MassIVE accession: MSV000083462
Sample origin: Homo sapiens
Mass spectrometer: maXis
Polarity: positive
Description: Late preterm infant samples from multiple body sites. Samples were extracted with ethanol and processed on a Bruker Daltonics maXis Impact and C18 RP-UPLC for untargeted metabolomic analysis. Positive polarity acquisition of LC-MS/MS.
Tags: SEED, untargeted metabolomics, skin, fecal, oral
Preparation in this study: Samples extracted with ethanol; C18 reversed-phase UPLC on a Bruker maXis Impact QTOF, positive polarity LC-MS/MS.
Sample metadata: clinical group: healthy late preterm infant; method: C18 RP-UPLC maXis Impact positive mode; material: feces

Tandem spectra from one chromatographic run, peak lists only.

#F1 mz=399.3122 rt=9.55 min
mz_values: [115.964,116.975,135.970,396.459,397.301,399.311]
intensity_values: [13,7,6,5,5,100]

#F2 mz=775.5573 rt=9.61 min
mz_values: [99.082,108.087,115.077,117.092,157.105,157.121,175.135,186.126,233.177,313.201,389.255,447.297,448.300,505.343,563.378,621.425,679.466,737.509]
intensity_values: [37,24,64,100,37,35,85,42,69,32,75,82,25,81,57,59,62,32]

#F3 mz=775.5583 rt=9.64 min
mz_values: [99.081,115.076,117.092,157.106,157.122,175.134,233.177,313.199,331.213,389.254,447.296,448.299,505.337,563.381,564.388,621.422,679.465,737.502]
intensity_values: [20,38,100,31,36,72,44,21,23,58,82,22,55,53,19,46,50,30]

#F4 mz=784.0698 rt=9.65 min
mz_values: [99.082,108.085,115.078,117.093,157.105,157.123,175.135,186.126,215.145,233.177,389.256,447.296,505.340,506.341,563.385,621.423,679.469,737.507]
intensity_values: [36,23,35,100,31,40,78,26,20,42,58,49,49,20,63,61,52,36]

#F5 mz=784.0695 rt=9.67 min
mz_values: [87.045,99.082,115.076,117.092,157.104,175.133,186.126,233.174,313.200,389.255,447.296,503.325,505.337,563.381,621.422,679.468,737.505,738.504]
intensity_values: [25,39,59,100,70,84,47,70,52,92,69,36,69,87,66,46,69,25]

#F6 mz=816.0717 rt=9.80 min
mz_values: [99.081,115.076,117.093,157.126,175.134,186.124,233.177,313.202,389.254,447.296,505.336,506.343,563.380,621.426,679.466,737.512,814.561,816.071]
intensity_values: [2,2,7,3,4,5,3,2,5,5,5,2,5,8,5,4,10,100]

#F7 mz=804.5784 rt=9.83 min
mz_values: [99.083,115.077,117.092,157.109,157.120,175.134,186.126,233.176,389.253,447.297,505.339,563.380,621.423,622.424,679.466,737.508,795.554,802.895]
intensity_values: [31,66,100,30,33,66,32,44,70,81,69,50,49,20,39,40,40,26]

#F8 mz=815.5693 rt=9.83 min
mz_values: [117.092,157.106,175.133,186.125,215.146,233.176,331.214,371.246,389.252,447.296,448.302,505.337,563.381,621.425,622.425,679.462,737.508,815.569]
intensity_values: [2,3,4,5,3,3,2,2,5,6,3,5,5,6,3,4,4,100]

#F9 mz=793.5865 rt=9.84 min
mz_values: [87.046,99.082,101.099,108.087,115.076,117.092,137.107,157.124,166.128,173.115,175.134,176.138,195.149,204.155,233.177,291.217,367.270,425.315]
intensity_values: [51,23,8,65,43,100,31,42,16,8,90,10,11,9,29,8,9,8]

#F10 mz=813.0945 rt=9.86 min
mz_values: [115.077,117.093,157.103,175.135,186.127,233.178,313.199,389.252,447.300,448.300,505.337,563.380,564.378,621.423,679.464,680.478,737.506,795.548]
intensity_values: [25,59,30,100,48,42,24,71,64,26,64,70,24,75,53,28,41,30]

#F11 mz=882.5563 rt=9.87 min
mz_values: [89.061,133.087,144.078,149.097,166.092,177.114,188.105,221.141,232.132,249.114,293.142,513.399,514.399,557.426,558.425,880.074,880.573,882.552]
intensity_values: [4,10,12,14,11,8,6,4,3,6,6,12,5,13,7,9,7,100]

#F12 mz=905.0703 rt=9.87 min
mz_values: [89.063,117.094,133.086,144.078,149.099,166.093,175.099,177.114,188.104,210.120,249.115,293.143,513.396,557.425,902.085,902.603,903.085,905.066]
intensity_values: [4,4,7,6,13,9,5,4,11,4,6,7,12,23,6,9,5,100]

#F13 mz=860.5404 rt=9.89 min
mz_values: [89.061,133.087,144.079,149.097,166.091,177.113,188.104,210.119,221.139,249.112,293.141,513.395,514.399,557.423,558.430,858.061,858.564,860.539]
intensity_values: [6,11,8,15,8,6,6,3,3,5,5,11,5,13,5,7,6,100]

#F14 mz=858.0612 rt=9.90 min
mz_values: [89.061,133.088,144.079,149.098,166.093,177.113,188.106,210.118,221.141,232.133,247.099,249.113,293.140,513.396,514.399,557.423,558.427,858.061]
intensity_values: [26,67,52,100,54,59,31,26,25,25,14,34,36,69,29,91,36,37]

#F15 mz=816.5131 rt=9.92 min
mz_values: [89.061,99.046,133.087,144.079,149.097,166.091,177.114,188.105,210.117,249.114,293.142,513.398,514.401,557.424,558.427,814.037,814.555,816.511]
intensity_values: [3,3,7,8,10,7,5,7,4,5,7,10,4,10,4,4,8,100]

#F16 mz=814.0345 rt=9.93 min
mz_values: [89.062,99.045,133.087,144.078,149.098,166.092,177.114,188.105,210.116,221.140,232.131,249.114,293.140,513.398,514.404,557.423,558.430,814.035]
intensity_values: [33,24,69,44,100,45,45,28,22,22,17,36,49,70,27,75,25,24]

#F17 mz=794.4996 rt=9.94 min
mz_values: [89.061,99.046,133.087,144.079,149.097,166.092,177.112,188.106,210.119,249.114,293.141,513.399,514.400,557.425,558.430,792.018,792.520,794.499]
intensity_values: [4,4,9,8,13,8,6,5,3,7,6,7,3,9,3,3,3,100]

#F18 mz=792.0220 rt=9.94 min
mz_values: [89.060,99.046,117.092,133.088,144.078,149.098,166.091,177.113,188.104,210.118,221.138,249.115,293.140,513.399,514.401,557.424,558.429,792.020]
intensity_values: [41,30,17,79,67,100,61,66,44,26,24,53,77,73,30,76,38,23]

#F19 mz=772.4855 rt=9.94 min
mz_values: [89.062,99.046,133.087,144.078,149.097,166.092,177.113,188.105,210.118,232.132,249.115,293.140,513.397,557.426,558.427,770.005,770.505,772.485]
intensity_values: [3,3,6,7,11,6,5,4,3,2,6,6,8,7,3,3,2,100]

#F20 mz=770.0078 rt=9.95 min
mz_values: [89.061,99.046,133.087,144.079,149.097,163.113,166.092,177.113,188.105,210.119,221.137,247.097,249.115,293.141,513.398,514.404,557.425,558.429]
intensity_values: [38,20,72,45,100,16,52,43,36,16,18,16,51,54,69,23,67,27]

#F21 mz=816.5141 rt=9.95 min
mz_values: [89.062,99.046,117.093,133.087,144.077,149.097,166.091,177.113,188.106,232.130,249.114,293.140,513.398,514.402,557.425,558.427,814.554,816.514]
intensity_values: [6,3,3,10,8,15,9,8,5,3,6,6,14,5,14,5,9,100]

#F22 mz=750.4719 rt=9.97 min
mz_values: [89.062,99.046,133.087,144.079,149.097,150.100,166.092,177.113,188.105,210.118,249.114,293.141,513.399,514.401,557.427,558.431,745.428,750.472]
intensity_values: [3,3,6,6,10,2,7,5,5,2,6,5,6,2,7,3,2,100]

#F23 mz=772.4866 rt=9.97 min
mz_values: [89.063,99.046,133.087,144.078,149.097,166.092,177.113,188.105,210.118,249.113,293.141,294.146,513.399,514.404,557.426,558.419,770.002,772.485]
intensity_values: [4,3,7,8,12,7,5,5,2,7,5,2,8,3,7,2,2,100]

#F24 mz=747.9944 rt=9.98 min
mz_values: [89.062,99.046,133.087,144.079,149.097,166.091,177.113,188.104,221.140,249.114,293.142,513.398,514.402,557.423,558.432,744.847,745.186,745.521]
intensity_values: [34,24,62,65,100,50,49,27,24,55,77,64,27,62,20,33,50,39]

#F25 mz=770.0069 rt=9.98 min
mz_values: [89.062,99.045,133.087,144.079,149.097,150.099,163.113,166.091,177.112,188.104,221.142,232.132,249.114,293.140,513.396,514.400,557.425,558.430]
intensity_values: [28,25,70,43,100,13,14,45,49,24,20,13,46,59,50,16,47,17]

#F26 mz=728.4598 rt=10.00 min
mz_values: [89.062,99.045,108.087,133.087,144.079,149.097,163.115,166.092,177.114,188.105,232.133,249.114,293.140,513.399,514.401,557.426,701.402,728.459]
intensity_values: [3,2,2,8,5,13,2,4,4,4,2,7,8,6,2,6,2,100]

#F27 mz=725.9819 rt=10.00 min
mz_values: [87.046,89.061,99.046,117.092,133.087,144.079,149.097,166.093,175.135,177.114,188.105,221.139,247.096,249.113,293.140,513.397,514.404,557.427]
intensity_values: [17,27,24,28,48,52,100,43,19,51,19,20,21,49,49,54,18,40]

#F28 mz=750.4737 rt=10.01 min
mz_values: [89.061,99.046,133.088,144.079,149.097,166.092,177.113,188.106,210.119,221.140,249.114,293.140,294.145,513.398,514.399,557.424,558.426,750.473]
intensity_values: [4,5,7,8,13,7,6,4,2,2,6,8,2,8,3,8,4,100]

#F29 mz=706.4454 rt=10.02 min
mz_values: [89.062,99.046,133.088,144.078,149.097,150.102,166.092,177.112,188.105,249.114,293.142,365.139,366.141,513.398,557.431,558.434,699.388,706.446]
intensity_values: [3,3,5,5,11,2,3,4,2,7,6,19,4,5,3,2,2,100]

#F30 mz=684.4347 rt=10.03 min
mz_values: [89.061,99.046,133.088,144.079,149.098,150.103,163.113,166.092,177.113,188.105,249.114,293.140,294.145,366.144,513.404,557.425,655.356,684.434]
intensity_values: [2,2,5,6,12,2,1,4,4,3,6,5,2,2,3,4,2,100]

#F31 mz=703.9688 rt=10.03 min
mz_values: [89.062,99.046,133.088,144.079,149.099,150.102,166.093,177.115,188.104,210.117,221.140,249.115,293.141,365.139,366.145,513.399,557.427,558.434]
intensity_values: [25,18,49,42,88,14,35,18,22,15,13,56,41,100,13,43,30,18]

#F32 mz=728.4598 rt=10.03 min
mz_values: [89.061,108.088,133.088,137.108,144.079,149.098,157.126,166.092,175.134,177.114,188.108,233.176,249.113,293.142,513.400,557.434,558.430,728.460]
intensity_values: [3,3,5,4,6,12,3,5,4,6,4,3,9,11,8,4,3,100]

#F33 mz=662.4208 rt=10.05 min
mz_values: [89.062,99.044,133.087,144.079,149.098,150.101,165.093,166.093,177.113,210.120,247.098,249.115,293.140,365.142,513.397,557.421,611.338,662.420]
intensity_values: [3,2,6,6,9,2,2,3,4,2,2,4,7,2,4,3,2,100]

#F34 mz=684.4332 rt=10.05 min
mz_values: [99.045,133.089,144.080,149.098,166.090,177.113,188.106,221.138,249.115,293.141,337.111,338.110,365.140,367.146,513.395,514.399,557.431,684.434]
intensity_values: [3,5,4,12,4,5,3,2,4,5,3,2,2,2,3,2,3,100]

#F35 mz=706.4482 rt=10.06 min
mz_values: [89.060,99.048,133.085,144.080,149.098,166.092,177.113,188.105,210.119,249.114,293.143,365.139,366.142,513.398,514.396,557.428,699.392,706.445]
intensity_values: [4,3,5,4,8,3,5,3,2,5,6,46,12,4,3,3,2,100]

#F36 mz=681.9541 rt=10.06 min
mz_values: [89.061,133.087,144.079,149.098,150.101,166.093,177.114,249.112,293.141,294.142,337.108,338.111,365.140,366.143,367.151,557.421,657.374]
intensity_values: [2,7,4,14,3,6,5,6,7,3,47,12,100,26,3,5,4]

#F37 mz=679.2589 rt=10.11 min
mz_values: [337.107,338.109,339.110,365.139,366.141,367.145]
intensity_values: [47,5,2,100,22,4]

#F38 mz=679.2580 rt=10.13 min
mz_values: [337.108,338.110,365.098,365.139,366.142]
intensity_values: [44,9,5,100,21]

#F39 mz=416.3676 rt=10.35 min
mz_values: [122.074,123.081,135.082,150.069,151.076,152.081,163.077,164.084,177.092,191.108,192.111,205.124,416.368]
intensity_values: [3,3,2,26,100,15,4,4,7,21,4,2,35]

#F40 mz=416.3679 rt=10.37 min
mz_values: [122.073,123.081,135.082,150.069,151.077,152.081,163.077,164.084,177.092,191.108,192.112,205.124,416.368]
intensity_values: [3,4,2,28,100,15,2,2,7,19,3,3,28]

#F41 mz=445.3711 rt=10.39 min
mz_values: [97.104,121.101,135.117,139.076,165.058,179.070,259.036,315.099,389.181,417.375,443.271,443.337]
intensity_values: [5,4,6,18,4,10,7,9,8,7,7,100]

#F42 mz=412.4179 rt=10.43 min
mz_values: [83.089,95.087,97.098,100.076,105.033,107.086,123.081,135.122,137.060,145.100,150.069,151.077,152.082,164.084,177.094,191.108,394.408,412.415]
intensity_values: [6,3,4,4,3,3,7,4,6,3,32,100,7,4,9,22,4,4]

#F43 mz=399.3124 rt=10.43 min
mz_values: [81.069,93.072,95.087,97.105,105.035,109.103,115.965,133.101,133.978,144.140,157.106,396.423,397.350,397.430,399.312]
intensity_values: [5,5,5,4,5,5,5,5,4,11,5,49,42,25,100]

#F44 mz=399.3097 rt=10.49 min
mz_values: [97.066,109.066,115.965,396.422,397.351,399.312]
intensity_values: [9,12,5,7,20,100]

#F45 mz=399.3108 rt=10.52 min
mz_values: [97.065,109.067,109.100,115.966,121.105,133.102,159.115,163.151,381.348,396.423,397.296,397.356,399.310]
intensity_values: [6,12,4,5,6,4,4,5,7,6,5,6,100]

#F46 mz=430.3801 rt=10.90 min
mz_values: [137.096,149.098,159.119,163.080,163.112,164.084,165.092,166.095,173.132,175.114,177.092,191.109,205.125,219.141,233.154,247.172,261.187,430.380]
intensity_values: [5,4,4,5,11,11,100,9,4,7,13,15,16,8,6,4,4,11]

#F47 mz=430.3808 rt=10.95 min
mz_values: [135.082,149.098,163.113,164.083,165.092,166.095,177.093,191.105,205.125,219.135,430.384]
intensity_values: [6,12,9,11,100,15,13,19,27,5,19]

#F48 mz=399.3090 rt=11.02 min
mz_values: [102.091,105.033,109.102,115.966,117.961,121.099,133.977,147.117,163.078,187.143,199.072,243.211,396.373,396.424,397.430,399.310]
intensity_values: [3,4,5,6,3,3,3,4,4,3,3,3,4,16,7,100]

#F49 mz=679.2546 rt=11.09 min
mz_values: [337.107,338.108,365.139,366.141,367.145]
intensity_values: [41,7,100,25,4]

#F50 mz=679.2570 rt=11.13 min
mz_values: [313.271,337.068,337.105,338.111,365.138,366.142,367.139]
intensity_values: [2,2,42,9,100,15,2]

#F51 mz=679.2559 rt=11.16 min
mz_values: [337.050,337.107,338.111,365.138,366.140]
intensity_values: [3,54,9,100,24]

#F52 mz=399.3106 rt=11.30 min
mz_values: [115.964,116.973,117.961,133.973,248.073,264.101,271.112,291.084,324.650,352.681,353.182,353.680,354.183,397.300,399.310]
intensity_values: [8,5,4,3,7,8,4,4,4,24,4,6,3,4,100]

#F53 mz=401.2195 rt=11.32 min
mz_values: [115.963,118.967,147.118,191.145,246.093,248.073,250.065,264.104,265.108,266.098,271.111,325.150,344.666,352.680,353.182,353.679,354.178,399.309]
intensity_values: [10,7,19,18,8,18,13,24,8,9,14,14,10,100,38,27,16,91]

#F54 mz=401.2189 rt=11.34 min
mz_values: [115.965,116.973,117.960,147.118,163.072,191.143,208.038,248.071,264.105,266.100,271.105,324.651,352.680,353.185,353.679,354.181,354.677,399.309]
intensity_values: [6,4,5,7,5,7,5,16,7,7,4,14,44,13,10,11,9,100]

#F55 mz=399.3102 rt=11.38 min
mz_values: [115.966,116.972,117.963,250.046,264.103,352.682,353.186,353.684,399.309]
intensity_values: [7,4,3,3,6,13,6,5,100]

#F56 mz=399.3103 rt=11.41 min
mz_values: [115.965,161.131,352.683,397.298,399.309]
intensity_values: [10,4,7,5,100]

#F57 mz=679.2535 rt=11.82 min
mz_values: [337.106,338.110,365.137,366.141,367.147]
intensity_values: [50,7,100,25,3]

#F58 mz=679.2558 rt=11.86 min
mz_values: [337.106,338.112,365.138,366.140]
intensity_values: [52,14,100,32]

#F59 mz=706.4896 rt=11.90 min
mz_values: [186.127,365.136,366.138,380.249,409.269,438.285,447.296,496.333,505.340,506.331,525.358,525.858,554.387,563.369,583.398,621.422,679.463,706.487]
intensity_values: [4,100,12,6,6,7,4,5,5,3,6,4,5,3,3,3,5,73]

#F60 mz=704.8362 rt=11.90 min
mz_values: [117.092,233.173,351.230,365.137,366.138,389.251,409.264,438.790,467.305,496.337,505.341,525.354,563.373]
intensity_values: [4,4,3,100,8,5,7,4,5,6,8,4,5]

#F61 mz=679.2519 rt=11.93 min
mz_values: [337.105,338.108,365.136,366.139,367.141]
intensity_values: [43,10,100,24,3]

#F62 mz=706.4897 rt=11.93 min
mz_values: [186.124,233.176,365.135,366.141,371.241,380.248,409.266,438.281,438.785,447.291,467.308,467.813,496.838,505.335,525.857,621.424,679.459,706.486]
intensity_values: [4,6,100,25,5,5,6,3,3,4,5,4,3,7,3,4,4,88]

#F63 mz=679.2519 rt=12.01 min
mz_values: [337.105,338.109,339.109,365.058,365.136,366.141,367.142]
intensity_values: [50,7,3,2,100,23,3]

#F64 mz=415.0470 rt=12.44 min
mz_values: [105.034,106.036,149.060,150.063,150.985,168.995,176.999,194.972,195.011,212.982,220.990,230.994,238.999,240.006,265.014,283.026,284.024,415.049]
intensity_values: [35,3,100,11,9,6,3,3,11,11,3,6,14,3,5,28,3,2]

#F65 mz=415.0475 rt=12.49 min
mz_values: [105.034,149.060,150.064,150.984,168.994,177.004,195.011,197.013,212.984,215.018,220.986,230.997,239.001,265.013,283.026,284.028]
intensity_values: [41,100,13,13,9,3,8,4,15,6,5,5,24,9,25,3]

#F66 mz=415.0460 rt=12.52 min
mz_values: [105.034,106.037,149.060,150.064,150.983,168.992,194.972,195.011,212.984,220.987,230.993,239.000,257.010,265.015,283.026,284.026]
intensity_values: [64,4,100,13,18,8,7,11,18,7,6,24,5,7,36,4]
